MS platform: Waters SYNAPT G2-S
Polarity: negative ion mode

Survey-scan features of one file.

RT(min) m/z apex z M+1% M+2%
10.49 578.854 1.9e2 - - -
10.55 652.769 4.1e2 - - -
10.55 280.896 4.1e2 - - -
10.55 154.946 4.1e2 - - -
10.55 736.727 3.0e2 - - -
10.55 628.771 2.1e2 - - -
10.63 740.829 7.1e2 - - -
10.63 778.715 4.2e2 - - -
10.63 348.880 3.6e2 - - -
10.63 460.858 3.1e2 - - -
10.63 798.784 2.9e2 - - -
10.63 840.696 2.7e2 - - -
10.63 236.959 2.7e2 - - -
10.63 574.765 1.7e2 - - -
10.69 486.859 4.9e2 - - -
10.69 544.813 3.1e2 - - -
10.69 684.730 2.3e2 - - -
10.69 401.908 2.3e2 - - -
10.69 256.902 1.6e2 - - -
10.69 580.899 1.5e2 - - -
10.69 849.708 1.2e2 - - -
10.76 720.772 5.5e2 - - -
10.76 584.786 4.8e2 - - -
10.76 225.955 2.7e2 - - -
10.76 142.996 2.2e2 - - -
10.82 594.831 5.4e2 - - -
10.82 510.787 3.3e2 - - -
10.82 392.871 2.3e2 - - -
10.82 296.869 2.3e2 - - -
10.82 658.727 1.3e2 - - -
10.90 848.708 5.0e2 - - -
10.90 442.887 4.2e2 - - -
10.90 832.721 2.5e2 - - -
10.90 828.724 1.6e2 - - -
10.96 432.853 3.4e2 - - -
10.96 758.805 3.2e2 - - -
10.96 233.153 1.7e2 - - -
11.02 407.182 5.1e2 - - -
11.02 668.750 4.4e2 - - -
11.02 820.688 2.7e2 - - -
11.02 805.724 2.0e2 - - -
11.02 843.700 1.7e2 - - -
11.02 664.856 1.6e2 - - -
11.09 128.928 9.4e2 - - -
11.09 788.752 8.7e2 - - -
11.09 763.757 2.1e2 - - -
11.09 312.167 1.5e2 - - -
11.09 826.718 1.4e2 - - -
11.15 470.889 4.3e2 - - -
11.15 844.743 3.3e2 - - -
11.15 537.879 2.1e2 - - -
11.15 133.052 1.8e2 - - -
11.23 612.802 3.2e2 - - -
11.23 674.841 2.0e2 - - -
11.23 848.745 1.8e2 - - -
11.29 712.733 3.9e2 - - -
11.29 646.752 2.2e2 - - -
11.29 282.902 1.6e2 - - -
11.29 847.710 1.5e2 - - -
11.37 157.011 6.2e2 - - -
11.37 668.762 3.0e2 - - -
11.37 841.774 2.2e2 - - -
11.37 428.955 1.7e2 - - -
11.37 746.688 1.6e2 - - -
11.37 349.897 1.4e2 - - -
11.42 706.790 5.5e2 - - -
11.42 348.880 4.1e2 - - -
11.42 233.970 2.9e2 - - -
11.42 516.799 2.5e2 - - -
11.42 172.957 2.4e2 - - -
11.42 137.024 2.4e2 - - -
11.42 800.701 1.5e2 - - -
11.48 196.024 4.7e2 - - -
11.48 538.876 2.8e2 - - -
11.48 600.770 2.7e2 - - -
11.48 835.735 2.4e2 - - -
11.48 353.195 2.2e2 - - -
11.48 376.897 2.0e2 - - -
11.56 141.923 6.7e2 - - -
11.56 730.799 4.2e2 - - -
11.56 690.813 3.8e2 - - -
11.56 502.833 3.5e2 - - -
11.56 292.983 3.4e2 - - -
11.56 176.980 3.3e2 - - -
11.56 181.070 2.8e2 - - -
11.56 796.690 2.7e2 - - -
11.56 180.921 2.5e2 - - -
11.56 265.932 1.6e2 - - -
11.62 642.752 3.1e2 - - -
11.62 263.956 2.8e2 - - -
11.62 489.269 2.8e2 - - -
11.62 364.854 2.6e2 - - -
11.62 212.001 2.2e2 - - -
11.62 600.753 1.9e2 - - -
11.62 118.927 1.9e2 - - -
11.70 178.050 1.6e3 - - -
11.70 752.720 2.5e2 - - -
11.70 408.846 2.0e2 - - -
11.70 812.665 2.0e2 - - -
11.70 518.812 1.7e2 - - -
11.70 256.899 1.6e2 - - -
11.75 381.226 9.7e2 1 34 -
11.75 774.775 4.7e2 - - -
11.75 239.068 3.2e2 - - -
11.75 586.788 3.1e2 - - -
11.75 486.856 2.8e2 - - -
11.75 324.887 2.6e2 - - -
11.75 780.762 2.3e2 - - -
11.75 173.082 1.8e2 - - -
11.83 762.740 4.3e2 - - -
11.83 209.078 3.6e2 - - -
11.83 516.811 3.5e2 - - -
11.83 806.726 3.5e2 - - -
11.83 333.921 3.3e2 - - -
11.83 798.786 3.2e2 - - -
11.83 318.948 2.9e2 - - -
11.83 838.672 2.9e2 - - -
11.83 213.036 2.8e2 - - -
11.83 815.753 2.1e2 - - -
11.83 353.198 2.0e2 - - -
11.83 824.692 1.7e2 - - -
11.83 182.949 1.4e2 - - -
11.89 406.847 4.6e2 - - -
11.89 705.803 3.5e2 - - -
11.89 637.809 3.2e2 - - -
11.89 165.979 2.9e2 - - -
11.89 384.188 2.0e2 - - -
11.95 364.863 4.5e2 - - -
11.95 752.707 3.2e2 - - -
11.95 605.862 2.5e2 - - -
11.95 224.998 2.2e2 - - -
11.95 114.934 1.4e2 - - -
12.03 323.166 4.4e2 - - -
12.03 705.793 3.3e2 - - -
12.03 239.064 2.8e2 - - -
12.03 244.973 2.5e2 - - -
12.03 826.790 2.5e2 - - -
12.03 491.350 2.4e2 - - -
12.03 147.066 1.8e2 - - -
12.03 792.747 1.7e2 - - -
12.03 730.713 1.6e2 - - -
12.09 280.905 8.1e2 - - -
12.09 670.753 3.3e2 - - -
12.09 754.714 2.6e2 - - -
12.09 376.943 2.3e2 - - -
12.16 831.731 3.3e2 - - -
12.16 236.959 2.3e2 - - -
12.16 574.763 2.2e2 - - -
12.16 783.732 2.1e2 - - -
12.16 576.763 2.1e2 - - -
12.16 849.748 1.8e2 - - -
12.16 724.856 1.6e2 - - -
12.22 816.761 4.2e2 - - -
12.22 586.795 3.0e2 - - -
12.22 569.827 2.9e2 - - -
12.22 653.784 2.6e2 - - -
12.22 280.894 2.4e2 - - -
12.22 810.734 2.1e2 - - -
12.22 225.955 1.8e2 - - -
12.22 673.844 1.4e2 - - -
12.30 389.155 7.1e2 - - -
12.30 690.820 3.7e2 - - -
12.30 738.737 3.2e2 - - -
12.30 263.958 2.1e2 - - -
12.30 820.678 1.4e2 - - -
12.36 542.816 4.2e2 - - -
12.36 250.142 3.9e2 - - -
12.36 338.862 3.9e2 - - -
12.36 375.225 2.5e2 - - -
12.36 658.725 1.9e2 - - -
12.36 750.773 1.3e2 - - -
12.42 806.717 4.6e2 - - -
12.42 266.929 4.1e2 - - -
12.42 254.901 3.8e2 - - -
12.42 448.818 3.2e2 - - -
12.42 490.806 3.1e2 - - -
12.42 417.878 3.0e2 - - -
12.42 689.823 2.8e2 - - -
12.42 434.847 2.6e2 - - -
12.42 810.756 1.6e2 - - -
12.49 752.721 3.2e2 - - -
12.49 816.752 2.7e2 - - -
12.49 224.997 1.9e2 - - -
12.55 254.903 5.3e2 - - -
12.55 600.763 4.3e2 - - -
12.55 492.804 2.9e2 - - -
12.55 560.790 2.7e2 - - -
12.55 275.166 1.5e2 - - -
12.63 246.035 5.3e2 - - -
12.63 220.953 4.7e2 - - -
12.63 271.061 4.3e2 - - -
12.63 141.924 3.8e2 - - -
12.63 187.096 3.6e2 - - -
12.63 796.699 2.7e2 - - -
12.63 197.962 2.5e2 - - -
12.63 369.120 2.2e2 - - -
12.63 448.826 2.0e2 - - -
12.63 172.956 1.9e2 - - -
12.63 794.684 1.8e2 - - -
12.63 394.885 1.6e2 - - -
12.69 292.981 3.4e2 - - -
12.69 353.210 2.6e2 - - -
12.69 256.900 2.5e2 - - -
12.69 340.998 2.0e2 - - -
12.69 384.186 1.6e2 - - -
12.77 668.755 6.0e2 - - -
12.77 822.698 4.5e2 - - -
12.77 531.096 3.6e2 - - -
12.77 237.942 3.5e2 - - -
12.77 185.006 3.5e2 - - -
12.77 180.922 3.4e2 - - -
12.77 340.198 2.5e2 - - -
12.77 265.935 2.1e2 - - -
12.77 326.183 1.8e2 - - -
12.83 157.011 7.9e2 - - -
12.83 183.011 5.9e2 - - -
12.83 181.002 2.3e2 - - -
12.83 181.072 2.1e2 - - -
12.88 279.160 1.3e3 1 23 -
12.88 321.206 1.2e3 1 22 -
12.88 128.959 5.1e2 - - -
12.88 425.249 3.5e2 - - -
12.88 377.156 3.0e2 - - -
12.88 151.012 2.8e2 - - -
12.88 294.179 2.7e2 - - -
12.88 337.201 2.7e2 - - -
12.88 137.024 2.5e2 - - -
12.88 167.032 2.2e2 - - -
12.88 751.021 2.1e2 - - -
12.88 120.056 1.9e2 - - -
12.88 667.065 1.7e2 - - -
12.88 112.053 1.4e2 - - -
12.96 789.764 3.6e2 - - -
12.96 132.900 3.2e2 - - -
12.96 356.155 2.7e2 - - -
12.96 798.702 2.4e2 - - -
12.96 144.044 2.4e2 - - -
12.96 142.996 1.7e2 - - -
12.96 340.860 1.7e2 - - -
13.02 213.013 9.2e2 - - -
13.02 135.894 5.5e2 - - -
13.02 516.806 5.4e2 - - -
13.02 395.124 4.8e2 - - -
13.02 138.019 4.2e2 - - -
13.02 292.984 3.2e2 - - -
13.02 796.689 3.0e2 - - -
13.02 408.844 2.3e2 - - -
13.02 816.751 1.9e2 - - -
13.10 432.848 9.7e2 - - -
13.10 313.172 6.7e2 - - -
13.10 447.136 4.2e2 - - -
13.10 121.029 3.9e2 - - -
13.10 780.726 2.3e2 - - -
13.10 463.109 1.9e2 - - -
13.16 778.722 7.1e2 - - -
13.16 442.887 4.8e2 - - -
13.16 125.928 3.7e2 - - -
13.16 847.712 3.4e2 - - -
13.16 333.934 3.1e2 - - -
13.16 314.164 2.9e2 - - -
13.16 393.166 2.1e2 - - -
13.24 652.777 1.7e3 - - -
13.24 196.945 1.2e3 - - -
13.24 736.739 1.2e3 - - -
13.24 790.748 1.1e3 - - -
13.24 554.845 1.0e3 - - -
13.24 626.777 9.4e2 - - -
13.24 129.975 9.4e2 - - -
13.24 584.793 9.4e2 - - -
13.24 820.695 7.1e2 - - -
13.24 351.216 6.6e2 - - -
13.24 848.701 6.0e2 - - -
13.24 654.777 5.6e2 - - -
13.24 515.120 4.8e2 - - -
13.24 836.669 4.4e2 - - -
13.24 326.183 4.4e2 - - -
13.24 712.737 4.2e2 - - -
13.24 406.848 4.1e2 - - -
13.24 280.894 2.8e2 - - -
13.24 311.197 2.7e2 - - -
13.24 834.715 2.7e2 - - -
13.24 599.079 2.7e2 - - -
13.29 814.756 1.9e3 - - -
13.29 500.835 1.9e3 - - -
13.29 804.722 1.7e3 1 25 -
13.29 238.929 1.7e3 - - -
13.29 830.729 1.2e3 - - -
13.29 638.803 1.0e3 - - -
13.29 773.779 9.8e2 - - -
13.29 621.836 9.7e2 - - -
13.29 469.892 9.7e2 - - -
13.29 418.875 7.2e2 - - -
13.29 764.744 7.0e2 - - -
13.29 757.802 6.8e2 - - -
13.29 470.886 6.6e2 - - -
13.29 780.719 6.0e2 - - -
13.29 385.933 5.9e2 - - -
13.29 628.776 4.9e2 - - -
13.29 696.761 4.8e2 - - -
13.29 752.709 4.7e2 - - -
13.29 721.779 3.3e2 - - -
13.29 476.827 2.6e2 - - -
13.35 306.915 1.5e3 - - -
13.43 146.922 2.0e3 - - -
13.43 114.989 6.2e2 - - -
13.49 194.904 1.9e3 - - -
13.49 134.865 1.5e3 - - -
13.49 164.927 1.4e3 - - -
13.49 132.867 1.3e3 - - -
13.49 268.865 9.8e2 - - -
13.49 135.970 8.7e2 - - -
13.49 240.908 6.8e2 - - -
13.49 136.862 6.7e2 - - -
13.49 328.899 4.6e2 - - -
13.49 191.918 4.3e2 - - -
13.57 279.611 1.8e3 - - -
13.57 200.879 1.4e3 - - -
13.57 184.876 1.3e3 - - -
13.57 168.988 1.2e3 - - -
13.57 118.927 8.9e2 - - -
13.57 173.870 7.7e2 - - -
13.57 238.074 7.2e2 - - -
13.57 166.923 5.9e2 - - -
13.57 246.072 5.0e2 - - -
13.57 250.838 4.0e2 - - -
13.63 150.915 9.5e2 - - -
13.63 149.994 9.1e2 - - -
13.63 224.060 8.7e2 - - -
13.63 135.902 7.3e2 - - -
13.63 287.608 5.3e2 - - -
13.63 225.895 4.9e2 - - -
13.63 245.067 4.2e2 - - -
13.63 274.882 3.8e2 - - -
13.63 396.883 2.5e2 - - -
13.71 307.852 1.5e3 1 25 -
13.71 291.880 9.0e2 - - -
13.71 323.851 8.1e2 1 27 -
13.71 218.867 8.0e2 - - -
13.71 427.852 6.9e2 - - -
13.71 217.861 5.3e2 - - -
13.71 407.809 4.1e2 - - -
13.71 550.789 4.0e2 - - -
13.71 339.826 3.7e2 - - -
13.71 378.773 3.3e2 - - -
13.71 394.885 3.2e2 - - -
13.71 247.891 3.1e2 - - -
13.71 318.877 2.4e2 - - -
13.71 218.981 2.2e2 - - -
13.71 592.715 2.1e2 - - -
13.71 221.836 2.0e2 - - -
13.71 411.788 1.8e2 - - -
13.71 423.818 1.7e2 - - -
13.76 263.863 1.1e3 - - -
13.76 163.941 9.9e2 - - -
13.76 294.827 7.5e2 - - -
13.76 605.745 5.4e2 - - -
13.76 618.775 5.4e2 - - -
13.76 359.867 5.4e2 - - -
13.76 166.910 5.1e2 - - -
13.76 443.823 4.8e2 - - -
13.76 191.934 4.7e2 - - -
13.76 439.881 4.7e2 - - -
13.76 307.886 4.3e2 - - -
13.76 311.830 3.9e2 - - -
13.76 354.831 3.6e2 - - -
13.76 416.839 3.1e2 - - -
13.76 426.794 2.8e2 - - -
13.76 303.910 2.7e2 - - -
13.76 289.933 1.9e2 - - -
13.76 686.765 1.7e2 - - -
13.76 427.748 1.7e2 - - -
13.82 424.812 2.1e3 1 13 9
13.82 488.820 1.1e3 1 23 -
13.82 143.935 9.7e2 - - -
13.82 350.854 8.6e2 - - -
13.82 278.851 7.9e2 - - -
13.82 241.898 7.3e2 - - -
13.82 482.803 5.9e2 - - -
13.82 233.928 4.7e2 - - -
13.82 285.906 4.5e2 - - -
13.82 395.776 4.5e2 - - -
13.82 495.733 4.0e2 - - -
13.82 290.882 3.8e2 - - -
13.82 463.762 3.7e2 - - -
13.82 624.791 3.5e2 - - -
13.82 595.688 3.4e2 - - -
13.82 531.746 3.3e2 - - -
13.82 496.774 3.2e2 - - -
13.82 498.776 3.1e2 - - -
13.82 456.784 3.0e2 - - -
13.82 776.623 3.0e2 - - -
13.82 321.854 2.9e2 - - -
13.82 422.814 2.9e2 - - -
13.82 247.893 2.8e2 - - -
13.82 187.880 2.7e2 - - -
13.82 384.816 2.6e2 - - -
13.82 576.750 2.6e2 - - -
13.82 452.805 2.5e2 - - -
13.82 244.882 2.5e2 - - -
13.82 401.829 2.3e2 - - -
